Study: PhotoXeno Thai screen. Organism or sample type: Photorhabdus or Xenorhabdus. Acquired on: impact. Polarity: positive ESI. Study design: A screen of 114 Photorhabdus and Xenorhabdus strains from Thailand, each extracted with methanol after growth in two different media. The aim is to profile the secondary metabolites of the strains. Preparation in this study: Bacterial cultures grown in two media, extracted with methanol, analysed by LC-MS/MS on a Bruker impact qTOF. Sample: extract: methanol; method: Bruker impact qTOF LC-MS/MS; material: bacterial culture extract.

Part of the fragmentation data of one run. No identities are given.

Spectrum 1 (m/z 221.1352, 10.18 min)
mz  Relative intensity
191.086  100
192.091  28
190.077  24
115.054  13
202.078  13
193.095  11
189.070  10
165.069  7
146.060  7
104.909  7
158.046  6
103.054  6
131.087  5
143.991  5
163.037  5
203.087  5
189.089  5
130.027  5
165.054  5
142.038  5
204.091  5
152.062  5

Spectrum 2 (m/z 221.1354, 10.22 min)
mz  Relative intensity
191.086  100
192.091  46
189.069  27
190.078  18
165.069  17
203.084  10
120.080  8
104.911  8
101.950  7
134.955  7
202.078  7
146.058  7
105.030  6
132.082  6
152.966  6
143.930  6
108.019  5
132.937  5
146.997  5
193.093  5
189.117  5
152.097  5

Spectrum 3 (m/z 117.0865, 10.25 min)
mz  Relative intensity
115.130  100
98.294  67

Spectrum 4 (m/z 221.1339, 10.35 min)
mz  Relative intensity
191.086  100
192.091  38
189.069  22
165.068  13
190.075  10
134.954  9
193.093  9
101.948  8
107.049  7
182.082  6
149.068  6
103.055  6
202.074  5
203.089  5
97.968  5
102.928  4
151.999  4
178.948  4
96.997  4
118.043  4
146.057  4
152.935  4

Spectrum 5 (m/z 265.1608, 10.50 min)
mz  Relative intensity
192.092  100
220.091  82
191.085  69
219.080  42
97.969  39
203.084  38
204.090  36
202.076  26
107.085  22
139.999  20
190.076  20
140.998  20
126.970  19
102.012  18
123.009  18
134.951  18
102.917  17
154.086  17
168.043  17
193.087  16
235.112  16
102.090  16

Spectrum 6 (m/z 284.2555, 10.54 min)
mz  Relative intensity
220.089  100
192.093  94
191.085  61
203.086  26
221.092  24
202.078  21
204.093  15
193.097  14
205.101  14
219.081  9
190.078  8
115.053  8
95.084  8
105.033  6
235.112  5
155.059  5
121.101  5
109.100  4
206.105  4
142.041  4
105.068  3
127.054  3

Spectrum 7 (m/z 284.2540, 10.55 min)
mz  Relative intensity
220.088  100
192.093  91
191.085  58
203.085  27
205.101  22
193.097  19
221.093  19
202.078  19
204.092  17
235.113  8
95.084  7
190.079  7
105.033  7
115.053  6
219.079  6
142.041  6
155.060  5
231.080  4
189.069  4
206.104  4
127.056  3
165.069  3

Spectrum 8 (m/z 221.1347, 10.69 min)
mz  Relative intensity
191.086  100
192.092  36
189.070  22
190.078  16
202.076  14
165.071  14
204.093  13
129.070  13
120.082  10
104.929  9
177.064  8
105.044  8
116.004  8
154.952  8
157.047  8
101.921  7
104.050  7
208.026  7
96.937  7
134.956  7
177.934  7
121.063  6

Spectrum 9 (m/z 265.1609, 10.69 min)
mz  Relative intensity
192.094  100
191.084  63
220.087  41
114.038  20
97.968  20
121.066  19
189.071  19
98.984  18
134.983  18
165.072  18
118.922  18
202.078  18
105.066  17
215.986  16
122.081  16
120.925  15
179.088  15
226.253  15
95.084  15
126.967  15
127.052  15
178.077  15

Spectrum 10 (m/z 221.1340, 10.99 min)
mz  Relative intensity
191.085  100
203.083  29
165.073  28
192.093  25
102.913  21
189.070  20
148.026  15
158.048  14
150.025  13
181.955  13
96.937  13
169.916  11
115.053  11
202.080  11
140.982  10
177.074  10
193.099  10
218.073  10
98.026  9
101.949  9
108.046  9
114.948  9

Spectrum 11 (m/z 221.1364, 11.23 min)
mz  Relative intensity
191.086  100
192.094  46
189.069  21
120.046  18
164.950  18
190.980  18
192.138  17
149.021  16
134.954  15
109.970  15
99.967  14
166.075  14
106.072  13
132.080  13
104.992  12
115.047  12
103.903  11
109.098  10
112.048  10
128.946  10
114.949  10
219.080  9

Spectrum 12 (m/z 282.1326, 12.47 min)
mz  Relative intensity
252.126  100
222.115  67
229.123  31
215.107  28
214.100  27
207.092  24
220.088  24
231.120  22
192.093  19
200.084  16
191.086  14
223.119  13
243.121  13
208.099  11
206.086  9
221.107  8
209.108  6
201.091  5
193.082  5
216.115  5
193.095  5
194.087  5

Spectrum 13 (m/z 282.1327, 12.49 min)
mz  Relative intensity
252.126  100
222.115  68
220.088  25
215.107  24
207.092  24
229.123  24
214.100  21
243.120  18
231.121  18
192.093  16
223.120  16
200.083  11
208.099  9
221.106  9
206.085  8
253.130  8
201.092  8
191.085  7
209.106  7
216.114  7
241.124  5
205.100  5
